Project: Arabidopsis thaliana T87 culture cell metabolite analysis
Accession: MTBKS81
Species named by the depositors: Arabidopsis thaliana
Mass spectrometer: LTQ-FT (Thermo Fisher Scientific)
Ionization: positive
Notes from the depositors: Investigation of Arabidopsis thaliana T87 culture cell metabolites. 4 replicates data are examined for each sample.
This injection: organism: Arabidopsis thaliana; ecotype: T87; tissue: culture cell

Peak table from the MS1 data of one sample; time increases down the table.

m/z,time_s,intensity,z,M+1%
670.272,1220,3.8e4,-,-
1220.446,1220,1.3e4,-,-
1421.017,1221,2.7e4,3,229
1068.266,1221,2.3e4,-,-
984.484,1221,2.2e4,-,-
1224.722,1221,1.5e4,-,-
1219.092,1221,1.1e4,-,-
1066.965,1221,8.5e3,-,-
821.074,1222,2.9e4,-,-
853.312,1223,4.4e4,-,-
984.886,1223,3.8e4,-,-
984.685,1224,4.1e4,-,-
820.572,1224,3.1e4,3,178
985.089,1224,2.8e4,-,-
252.216,1224,1.7e4,-,-
401.478,1228,2.2e4,-,-
534.635,1228,1.9e4,-,-
391.284,1229,1.1e4,-,-
798.250,1230,1.3e4,-,-
421.117,1230,9.7e3,-,-
295.267,1231,1.1e4,-,-
425.069,1231,1.9e4,-,-
207.159,1231,9.3e3,-,-
420.119,1231,5.2e3,-,-
266.232,1232,4.1e4,-,-
1149.695,1232,1.5e4,-,-
403.087,1232,1.2e4,-,-
1166.411,1233,3.8e4,-,-
1165.838,1233,3.5e4,-,-
1359.810,1233,2.3e4,2,206
403.088,1233,9.8e3,-,-
1359.981,1234,3.0e4,3,153
1165.695,1234,2.5e4,1,95
1149.837,1234,2.1e4,-,-
1150.124,1234,1.6e4,-,-
423.180,1234,1.4e4,-,-
1149.980,1234,1.4e4,-,-
1149.546,1235,1.9e4,-,-
249.206,1236,4.3e4,-,-
1360.147,1237,2.6e4,3,123
670.271,1237,1.5e4,-,-
1166.555,1238,3.3e4,-,-
207.159,1238,1.5e4,-,-
250.209,1238,1.4e4,-,-
687.843,1238,1.2e4,-,-
252.216,1241,1.8e4,-,-
705.238,1243,2.5e4,-,-
271.188,1244,3.0e4,-,-
252.217,1245,1.9e4,-,-
758.068,1245,1.4e4,3,106
561.195,1245,1.3e4,-,-
294.267,1245,8.2e3,-,-
490.301,1246,1.4e4,-,-
556.240,1248,2.4e4,-,-
521.202,1248,1.7e4,-,-
903.326,1248,1.1e4,-,-
823.075,1249,2.9e4,-,-
271.188,1251,2.5e4,-,-
987.489,1251,2.0e4,-,-
595.167,1252,3.8e4,-,-
370.607,1252,3.2e4,2,53
760.197,1252,2.9e4,-,-
247.074,1252,2.1e4,3,32
822.909,1252,1.9e4,3,98
247.078,1252,1.9e4,3,36
247.077,1252,1.7e4,3,40
295.267,1252,1.2e4,-,-
381.603,1252,8.9e3,-,-
271.185,1252,8.5e3,-,-
370.609,1253,4.6e4,2,73
370.616,1253,3.9e4,2,34
887.283,1253,2.8e4,-,-
247.075,1253,2.1e4,3,32
247.072,1253,1.1e4,3,60
223.489,1253,8.5e3,-,-
899.226,1254,1.5e4,-,-
247.408,1254,7.2e3,-,-
817.845,1255,2.0e4,-,-
431.116,1255,1.9e4,-,-
741.252,1255,1.6e4,-,-
741.276,1255,7.4e3,-,-
670.271,1256,1.2e4,-,-
903.329,1257,1.0e4,-,-
266.232,1257,3.6e4,-,-
1124.037,1257,2.6e4,-,-
999.143,1257,2.5e4,-,-
898.371,1258,3.1e4,1,52
998.920,1258,9.8e3,3,120
742.184,1260,2.3e4,-,-
1123.658,1260,2.1e4,-,-
1123.786,1260,1.5e4,-,-
503.192,1261,3.1e4,-,-
705.238,1261,2.9e4,-,-
391.284,1261,8.3e3,-,-
350.141,1261,8.3e3,-,-
389.102,1264,6.4e3,-,-
521.202,1266,1.9e4,-,-
280.081,1266,1.6e4,-,-
377.146,1267,1.8e4,-,-
561.195,1267,1.6e4,-,-
